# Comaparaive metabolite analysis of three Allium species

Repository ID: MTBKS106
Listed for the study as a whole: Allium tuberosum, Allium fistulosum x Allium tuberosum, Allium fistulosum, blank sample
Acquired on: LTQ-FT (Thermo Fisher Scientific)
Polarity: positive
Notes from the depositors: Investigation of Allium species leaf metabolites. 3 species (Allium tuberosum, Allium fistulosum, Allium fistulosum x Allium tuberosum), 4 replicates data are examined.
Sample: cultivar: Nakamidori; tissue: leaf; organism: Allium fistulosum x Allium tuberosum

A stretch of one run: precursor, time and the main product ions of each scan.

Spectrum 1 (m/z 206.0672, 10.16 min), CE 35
* 159.1537,0.17
* 160.0691,0.88
* 188.0199,0.10
* 189.0202,1.00

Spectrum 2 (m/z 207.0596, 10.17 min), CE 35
* 159.1290,0.08
* 161.0487,0.85
* 190.0933,1.00

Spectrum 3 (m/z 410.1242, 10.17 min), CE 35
* 188.0128,0.08
* 202.1080,0.12
* 205.0699,1.00
* 206.1338,0.86
* 248.1861,0.07
* 258.8652,0.11
* 261.0973,0.11
* 273.9386,0.10
* 317.8810,0.21
* 319.9775,0.11
* 323.0031,0.09
* 341.9332,0.75
* 364.0921,0.08
* 392.0439,0.30

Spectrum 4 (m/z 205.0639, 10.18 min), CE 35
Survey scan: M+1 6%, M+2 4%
* 159.0990,1.00
* 188.0452,0.98

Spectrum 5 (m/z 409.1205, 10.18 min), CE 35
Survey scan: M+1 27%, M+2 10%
* 205.1956,0.59
* 251.1482,0.07
* 259.2108,0.09
* 260.0130,0.09
* 272.9786,0.07
* 275.1110,0.12
* 317.1210,0.20
* 318.7821,0.12
* 344.0211,0.08
* 346.9210,0.08
* 362.9886,0.09
* 365.2318,0.13
* 367.2780,0.09
* 391.0156,1.00

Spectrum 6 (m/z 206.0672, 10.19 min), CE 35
* 159.1284,0.19
* 160.0777,0.84
* 188.2070,0.12
* 189.0290,1.00

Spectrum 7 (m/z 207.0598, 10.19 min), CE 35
* 151.1687,0.06
* 159.0661,0.08
* 161.0612,0.85
* 188.9866,0.08
* 190.0247,1.00

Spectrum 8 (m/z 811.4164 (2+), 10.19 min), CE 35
* 665.8205,0.08
* 666.4947,0.07
* 680.0756,0.45
* 681.0220,0.08
* 722.3703,0.08
* 723.1690,0.09
* 736.5684,1.00
* 737.5052,0.26
* 787.8017,0.09
* 788.4048,0.10
* 801.7656,0.07
* 1065.5146,0.08
* 1164.5383,0.15
* 1165.4852,0.12

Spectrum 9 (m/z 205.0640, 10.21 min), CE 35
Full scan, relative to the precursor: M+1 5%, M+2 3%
* 159.1209,0.94
* 188.0556,1.00

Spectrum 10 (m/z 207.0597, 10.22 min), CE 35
* 133.1309,0.05
* 151.0802,0.12
* 159.0823,0.08
* 160.0888,0.09
* 161.0577,0.88
* 189.0064,0.11
* 190.0204,1.00

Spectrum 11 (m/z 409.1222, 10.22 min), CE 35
* 262.1816,0.08
* 263.0286,0.04
* 293.1045,0.07
* 318.9848,0.18
* 347.1433,0.05
* 349.1115,0.05
* 363.0231,0.13
* 365.0892,0.08
* 367.2498,0.04
* 373.0549,0.09
* 390.9871,1.00
* 394.0172,0.06

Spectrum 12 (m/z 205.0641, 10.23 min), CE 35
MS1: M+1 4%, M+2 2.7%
* 159.0786,0.95
* 188.0670,1.00

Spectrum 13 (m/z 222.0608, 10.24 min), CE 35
* 113.1029,0.09
* 152.1466,0.14
* 169.0678,0.08
* 186.8677,1.00
* 203.9715,0.10
* 204.8946,0.16

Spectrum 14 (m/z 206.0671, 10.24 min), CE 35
* 159.0317,0.14
* 160.0495,0.84
* 188.1891,0.12
* 189.0284,1.00

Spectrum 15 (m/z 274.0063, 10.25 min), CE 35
* 163.0584,0.18
* 203.1444,0.18
* 212.2154,0.23
* 214.2117,0.24
* 217.1660,0.33
* 228.0621,0.74
* 229.7917,0.34
* 232.1754,0.17
* 233.0077,0.23
* 238.0896,0.36
* 245.2250,0.17
* 246.1040,0.64
* 255.1498,0.55
* 256.1316,1.00

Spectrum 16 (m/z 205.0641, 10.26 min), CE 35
* 159.0632,1.00
* 187.9990,0.96

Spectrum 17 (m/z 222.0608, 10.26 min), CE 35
* 113.1452,0.10
* 152.1091,0.15
* 168.9830,0.09
* 186.8341,1.00
* 204.0620,0.13
* 204.9754,0.12

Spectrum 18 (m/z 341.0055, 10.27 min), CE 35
* 213.2702,0.07
* 236.2646,0.21
* 251.0053,0.27
* 280.8331,0.08
* 294.8623,0.72
* 296.0041,0.18
* 297.0889,0.13
* 299.2387,0.08
* 299.9561,0.74
* 305.2268,0.07
* 322.3119,0.12
* 323.0742,0.38
* 325.0294,1.00
* 326.1768,0.08

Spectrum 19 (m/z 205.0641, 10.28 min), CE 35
* 159.0901,0.89
* 188.0208,1.00

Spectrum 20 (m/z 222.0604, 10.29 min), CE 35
* 113.1026,0.09
* 152.1531,0.24
* 169.0843,0.09
* 186.8869,1.00
* 204.0131,0.10
* 204.8843,0.14

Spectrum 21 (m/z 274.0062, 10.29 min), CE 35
* 210.0815,0.19
* 212.1959,0.21
* 217.2577,0.19
* 226.0252,0.19
* 228.1144,0.57
* 230.1324,0.14
* 232.8511,0.16
* 238.0865,0.47
* 244.0540,0.25
* 246.1144,0.61
* 256.1344,1.00
* 257.1995,0.13
* 259.0883,0.19
* 265.3282,0.14

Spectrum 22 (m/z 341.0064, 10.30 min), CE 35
* 178.2169,0.05
* 221.0878,0.10
* 235.9215,0.10
* 251.0365,0.18
* 277.1233,0.05
* 284.3450,0.05
* 295.0787,0.43
* 296.7300,0.20
* 299.7389,0.62
* 317.1163,0.05
* 317.8144,0.05
* 321.9644,0.09
* 322.9520,0.38
* 325.1146,1.00

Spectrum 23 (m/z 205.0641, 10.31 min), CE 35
* 159.0353,0.89
* 187.9847,1.00

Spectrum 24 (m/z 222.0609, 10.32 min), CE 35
* 113.0506,0.11
* 152.0930,0.50
* 169.0346,0.12
* 186.8922,1.00
* 204.0185,0.12
* 204.9374,0.17

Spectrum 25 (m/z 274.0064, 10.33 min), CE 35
* 148.9718,0.08
* 184.1969,0.08
* 186.0805,0.11
* 210.2021,0.13
* 212.1433,0.43
* 215.1926,0.10
* 217.2520,0.14
* 228.1962,0.36
* 230.1995,0.26
* 238.1089,0.31
* 243.9306,0.17
* 246.1179,0.65
* 255.1151,0.36
* 255.9949,1.00

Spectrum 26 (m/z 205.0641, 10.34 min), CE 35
* 159.0876,0.94
* 188.0414,1.00

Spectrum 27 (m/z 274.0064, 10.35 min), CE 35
* 202.0225,0.14
* 210.0829,0.09
* 212.1134,0.28
* 217.2550,0.11
* 228.0171,0.48
* 230.0565,0.21
* 233.0311,0.16
* 238.0870,0.21
* 243.9784,0.15
* 246.1085,1.00
* 253.1565,0.26
* 256.1930,0.63
* 259.0509,0.24
* 261.7767,0.13

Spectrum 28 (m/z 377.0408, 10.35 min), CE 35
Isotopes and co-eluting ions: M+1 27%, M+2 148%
* 307.9208,0.32
* 308.9387,1.00

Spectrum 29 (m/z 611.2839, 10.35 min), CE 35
* 195.0755,0.13
* 196.1201,0.07
* 366.2914,0.12
* 368.1940,0.07
* 369.2065,0.09
* 397.2914,0.42
* 398.2949,1.00
* 399.3453,0.13
* 437.2025,0.12
* 448.2413,0.44
* 449.2548,0.93
* 450.3474,0.16
* 578.2013,0.31
* 579.2614,0.07

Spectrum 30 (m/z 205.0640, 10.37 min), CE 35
* 159.0661,0.95
* 187.9878,1.00
